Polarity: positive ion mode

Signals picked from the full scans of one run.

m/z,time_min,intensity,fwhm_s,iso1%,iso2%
650.642,15.99,5.3e1,8,-,-
652.663,15.99,4.5e1,4,-,-
661.636,15.99,3.2e1,8,-,-
407.331,15.99,2.0e1,4,-,-
441.325,15.99,1.9e1,6,-,-
524.349,15.99,1.5e1,4,-,-
564.542,16.00,5.6e1,4,-,-
143.960,16.00,5.3e1,5,-,-
540.538,16.00,4.3e1,6,-,-
512.507,16.00,4.2e1,13,-,-
140.997,16.00,3.5e1,6,-,-
658.611,16.00,3.4e1,7,-,-
575.507,16.00,3.3e1,4,-,-
937.565,16.00,2.6e1,7,-,-
103.957,16.00,2.1e1,6,-,-
596.597,16.01,5.4e1,7,-,-
582.583,16.01,5.3e1,8,-,-
638.653,16.01,4.7e1,3,-,-
647.609,16.01,3.7e1,6,-,-
146.980,16.01,3.6e1,5,-,-
551.523,16.01,3.3e1,3,-,-
339.339,16.01,2.8e1,6,-,-
670.615,16.01,2.8e1,4,-,-
456.441,16.01,1.3e1,4,-,-
608.603,16.02,6.3e1,13,-,-
649.621,16.02,3.3e1,5,-,-
141.988,16.02,3.1e1,3,-,-
813.496,16.02,2.8e1,7,-,-
471.253,16.02,1.9e1,5,-,-
634.615,16.02,4.9e1,4,-,-
674.655,16.02,4.6e1,5,-,-
630.596,16.02,4.4e1,9,-,-
623.620,16.02,4.2e1,4,-,-
642.585,16.02,4.0e1,10,-,-
534.485,16.02,3.4e1,11,-,-
508.475,16.02,2.9e1,11,-,-
544.482,16.02,2.2e1,4,-,-
100.013,16.02,2.1e1,4,-,-
484.486,16.02,1.8e1,6,-,-
552.546,16.03,6.5e1,7,-,-
618.593,16.03,5.5e1,8,-,-
591.548,16.03,4.2e1,8,-,-
540.547,16.03,4.1e1,5,-,-
618.426,16.03,3.3e1,3,-,-
512.521,16.03,2.8e1,4,-,-
317.211,16.03,1.9e1,4,-,-
556.576,16.03,1.8e1,4,-,-
521.483,16.03,1.7e1,4,-,-
715.206,16.03,1.6e1,4,-,-
610.615,16.04,5.6e1,4,-,-
597.601,16.04,2.7e1,16,-,-
651.645,16.04,2.6e1,7,-,-
570.585,16.04,2.6e1,5,-,-
380.342,16.04,1.6e1,4,-,-
250.177,16.05,7.1e1,5,-,-
591.563,16.05,5.0e1,5,-,-
565.543,16.05,2.9e1,4,-,-
535.488,16.05,2.4e1,6,-,-
706.691,16.05,2.4e1,8,-,-
541.538,16.05,2.1e1,4,-,-
533.477,16.05,2.0e1,6,-,-
451.273,16.05,1.3e1,3,-,-
228.197,16.06,7.2e1,4,-,-
567.557,16.06,3.4e1,4,-,-
401.285,16.06,3.3e1,4,-,-
549.513,16.06,3.0e1,4,-,-
578.557,16.07,6.2e1,6,-,-
275.273,16.07,5.6e1,4,-,-
332.292,16.07,5.2e1,6,-,-
638.639,16.07,4.5e1,4,-,-
577.545,16.07,4.4e1,8,-,-
630.582,16.07,4.3e1,5,-,-
182.193,16.07,3.5e1,3,-,-
641.579,16.07,3.2e1,7,-,-
284.182,16.07,2.8e1,4,-,-
333.290,16.07,1.6e1,3,-,-
602.558,16.08,4.3e1,5,-,-
498.489,16.08,2.2e1,3,-,-
100.010,16.08,1.9e1,3,-,-
492.262,16.08,1.9e1,4,-,-
198.182,16.08,1.3e1,4,-,-
143.960,16.08,5.5e1,6,-,-
605.565,16.08,4.2e1,5,-,-
140.995,16.08,3.2e1,21,-,-
626.578,16.08,3.0e1,4,-,-
555.566,16.08,2.4e1,7,-,-
675.656,16.08,2.3e1,5,-,-
530.453,16.08,1.4e1,3,-,-
621.595,16.09,4.6e1,5,-,-
646.611,16.09,4.4e1,4,-,-
551.530,16.09,3.8e1,5,-,-
690.676,16.09,3.6e1,6,-,-
534.496,16.09,3.5e1,8,-,-
574.511,16.09,3.4e1,4,-,-
528.548,16.09,1.9e1,4,-,-
597.618,16.09,1.8e1,4,-,-
222.145,16.10,7.5e1,3,-,-
539.522,16.10,3.9e1,9,-,-
577.530,16.10,3.6e1,9,-,-
612.626,16.10,3.3e1,5,-,-
